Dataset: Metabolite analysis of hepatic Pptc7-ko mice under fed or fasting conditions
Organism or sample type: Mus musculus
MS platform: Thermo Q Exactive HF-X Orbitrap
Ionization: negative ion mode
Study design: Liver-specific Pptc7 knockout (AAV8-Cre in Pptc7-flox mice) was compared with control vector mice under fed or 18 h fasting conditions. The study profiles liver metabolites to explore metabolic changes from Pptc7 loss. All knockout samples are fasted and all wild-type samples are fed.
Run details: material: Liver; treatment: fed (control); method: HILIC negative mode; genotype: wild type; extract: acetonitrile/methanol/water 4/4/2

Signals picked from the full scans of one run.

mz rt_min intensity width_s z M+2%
140.9677 1.73 1.1e7 5 1 10
377.0910 1.75 1.2e7 20 1 4
156.9626 1.81 8.4e7 6 1 9
106.9798 1.81 1.0e7 8 1 5
200.0017 1.91 1.3e7 8 1 5
121.0285 1.91 7.2e6 12 1 -
514.2842 1.92 1.7e8 14 - -
101.0234 1.92 1.1e7 15 1 -
516.2883 1.96 7.2e6 13 - -
124.0064 1.97 5.8e6 7 - -
210.0436 1.99 9.9e6 10 1 5
129.0547 2.09 9.1e6 12 1 -
885.5499 2.09 7.1e6 17 1 20
117.0547 2.16 2.6e7 18 - -
116.9275 2.17 1.5e7 28 - -
292.9457 2.22 1.3e7 15 - -
766.5393 2.22 1.3e7 30 1 14
738.5081 2.22 8.9e6 33 1 -
764.5212 2.22 6.4e6 40 - -
222.0259 2.23 1.2e7 18 1 10
329.1902 2.23 9.7e6 30 1 4
311.9013 2.23 6.6e6 14 - -
73.0284 2.23 6.1e6 5 - -
131.0340 2.24 3.2e7 8 1 1
232.9243 2.25 7.5e7 18 - -
99.0077 2.25 4.4e7 8 1 -
310.9019 2.25 3.6e7 15 - -
292.8914 2.25 2.9e7 15 - -
255.2327 2.25 2.0e7 37 - -
283.2640 2.25 1.3e7 31 1 2
404.0333 2.25 1.2e7 11 - -
233.9238 2.25 1.1e7 19 1 6
172.0971 2.25 8.9e6 16 1 -
234.9212 2.25 7.7e6 18 - -
370.8684 2.25 7.2e6 14 1 16
293.8908 2.25 5.8e6 15 - -
172.9571 2.29 3.5e7 25 - -
154.9465 2.29 7.1e6 25 - -
314.9276 2.34 6.8e6 22 - -
147.0289 2.36 6.2e6 11 - -
134.0462 2.39 6.8e7 23 - -
515.2875 2.42 5.1e7 19 1 4
326.1104 2.42 3.3e7 22 1 -
266.0893 2.42 1.1e7 22 - -
329.0848 2.44 1.4e7 18 1 -
302.0659 2.52 9.7e6 10 1 32
117.0547 2.65 1.5e7 28 - -
103.0027 2.82 1.1e7 25 1 -
75.0077 2.84 1.3e7 26 - -
512.2687 2.86 2.3e7 32 1 -
385.2231 2.94 1.5e7 32 1 -
254.9814 3.09 1.4e7 21 1 5
371.2073 3.17 1.0e7 35 - -
135.0303 3.21 7.4e7 24 1 -
243.0620 3.34 5.9e7 21 1 1
306.0578 3.34 3.0e7 25 1 -
331.0781 3.34 8.8e6 12 - -
87.0077 3.38 7.1e7 34 1 -
140.9855 3.69 6.5e6 11 1 5
151.0253 4.06 1.4e8 27 1 -
514.2844 4.37 3.2e7 89 1 -
329.1903 4.37 1.2e7 55 1 -
94.9798 4.40 2.6e7 26 - -
103.0391 4.50 3.5e7 70 - -
78.9179 4.76 6.1e7 20 - -
173.0083 4.77 1.5e7 58 - -
270.9458 4.78 1.6e7 19 1 99
80.9158 4.79 7.0e7 20 - -
112.9870 4.79 5.5e6 76 - -
142.9977 4.80 2.0e7 66 1 -
99.0077 4.84 7.0e6 78 - -
129.0184 4.97 9.1e6 75 - -
111.0078 4.97 5.7e6 75 - -
223.0819 5.29 2.0e7 22 - -
166.0171 5.30 5.1e7 44 - -
789.5272 6.39 8.0e6 22 - -
515.2874 6.42 1.3e7 59 - -
788.5238 6.43 1.6e7 23 - -
790.5388 6.43 1.6e7 17 1 15
514.2843 6.51 4.6e7 66 - -
762.5086 6.56 1.0e8 12 1 24
766.5394 6.56 4.1e7 16 1 13
738.5083 6.63 3.2e7 10 1 -
736.4925 6.63 5.8e6 12 - -
740.5233 6.78 1.4e7 9 1 -
742.5392 6.78 1.3e7 7 1 13
178.0172 6.82 8.4e6 28 - -
714.5084 6.85 3.3e7 8 1 13
155.0008 6.88 4.8e7 339 1 4
254.0151 6.89 4.6e7 175 - -
292.9457 6.91 5.7e6 20 - -
146.9650 6.92 5.0e7 100 - -
267.0733 6.96 8.0e6 8 1 -
172.9571 6.97 4.1e7 21 - -
154.9465 6.97 7.4e6 22 - -
232.9786 6.97 6.0e6 21 - -
883.5343 7.03 1.3e7 5 1 -
868.6068 7.03 8.0e6 7 1 -
170.9961 7.03 6.7e6 14 1 5
892.6069 7.03 5.8e6 8 1 -
885.5506 7.04 1.3e8 4 1 17
864.5766 7.07 3.2e7 7 1 25
840.5765 7.07 2.3e7 8 1 -
857.5192 7.08 3.1e7 4 1 -
196.0279 7.09 1.5e7 12 - -
112.9870 7.09 5.4e6 13 1 -
142.9977 7.10 2.2e7 14 1 1
844.6071 7.11 1.3e7 7 1 19
842.5899 7.11 1.1e7 8 1 -
859.5311 7.11 9.0e6 6 1 -
814.5611 7.11 5.5e6 7 1 -
816.5773 7.14 8.3e7 6 1 28
742.5397 7.14 9.4e6 6 1 26
799.5614 7.14 6.2e6 6 1 25
236.0044 7.15 2.0e7 43 1 2
833.5191 7.15 9.2e6 3 1 18
172.9571 7.18 2.5e7 6 - -
254.0151 7.19 3.3e7 11 1 -
267.0734 7.19 1.5e7 5 1 1
232.9243 7.20 8.5e6 7 - -
146.9650 7.24 6.0e7 12 1 -
143.9905 7.24 8.2e6 24 1 -
892.6068 7.34 8.2e6 3 1 18
890.5918 7.34 6.5e6 3 1 -
864.5766 7.37 4.5e7 2 1 21
152.0014 7.37 9.7e6 7 1 5
868.6066 7.37 8.2e6 3 1 -
840.5764 7.38 2.4e7 3 1 -
235.9733 7.40 8.6e6 26 1 -
124.9904 7.41 8.4e7 8 1 5
844.6069 7.42 8.6e6 3 1 15
151.0602 7.43 6.7e6 6 1 -
816.5768 7.44 4.7e7 4 1 28
156.9899 7.48 7.7e6 35 1 -
141.0160 7.50 1.4e8 35 1 1
217.0025 7.50 2.0e7 29 1 1
254.0151 7.55 2.6e7 30 1 2
253.0311 7.55 7.6e6 9 1 2
236.0044 7.55 2.1e7 29 1 2
146.9650 7.58 7.2e7 30 - -
201.0249 7.58 1.3e7 28 - -
114.9353 7.60 6.0e6 56 - -
103.0390 7.68 7.1e7 7 1 1
185.0424 7.68 8.2e6 6 1 -
174.0012 7.75 1.4e7 11 1 -
171.0267 7.76 2.9e7 10 1 1
89.0083 7.78 1.3e7 3 - -
89.0234 7.81 2.7e9 5 1 1
221.0118 7.81 1.7e8 5 1 3
201.0374 7.81 7.5e7 6 1 -
179.0553 7.81 1.1e7 5 1 -
87.0078 7.81 8.3e6 6 - -
293.0333 7.81 7.6e6 3 - -
186.0448 7.81 6.7e6 4 - -
187.0412 7.82 3.0e7 4 1 -
89.0774 7.83 2.6e7 4 1 -
582.3776 7.87 5.4e6 4 1 -
452.2781 7.88 5.9e6 3 1 4
157.0358 7.90 4.2e7 5 1 1
554.3463 7.91 2.3e7 4 1 5
480.3093 7.91 6.2e6 4 1 4
217.0025 7.94 1.6e7 10 1 -
170.9961 7.94 7.0e6 5 1 4
141.0160 7.95 1.1e8 10 1 -
125.8990 7.95 7.5e6 33 1 28
190.8586 7.96 8.2e6 2 - -
169.8332 7.96 6.7e6 3 - -
163.8394 7.97 1.2e7 4 - -
165.8365 7.97 1.1e7 5 - -
255.8218 7.97 1.0e7 2 - -
257.8188 7.97 9.6e6 2 - -
209.9485 7.98 3.1e8 3 1 14
226.9959 7.98 7.4e7 4 1 31
195.8103 7.98 1.3e7 3 1 -
201.0249 7.98 1.1e7 10 1 2
182.9293 7.99 1.1e8 3 1 46
142.9976 7.99 4.5e7 20 1 1
208.9853 7.99 2.5e7 7 1 33
155.9102 7.99 2.5e7 3 - -
134.8936 7.99 2.4e7 3 - -
157.9074 7.99 2.0e7 3 - -
197.8073 7.99 1.6e7 3 1 46
136.8907 7.99 7.2e6 3 - -
160.8411 8.00 1.5e7 8 1 96
92.9270 8.03 1.7e7 7 - -
128.0343 8.06 3.0e7 4 1 -
94.9240 8.06 1.2e7 6 - -
142.0500 8.06 7.6e6 4 1 -
208.9340 8.08 2.5e7 5 - -
136.8619 8.08 1.3e7 8 - -
210.9310 8.08 1.0e7 5 - -
134.8645 8.08 4.3e7 7 - -
132.8669 8.08 4.0e7 8 - -
558.3334 8.08 7.5e6 3 1 32
116.9714 8.08 7.0e6 9 - -
226.9959 8.09 1.2e8 3 1 34
218.1028 8.09 5.2e7 2 1 1
134.8936 8.09 3.4e7 3 - -
209.9484 8.09 2.4e7 2 1 14
197.8073 8.09 1.3e7 2 - -
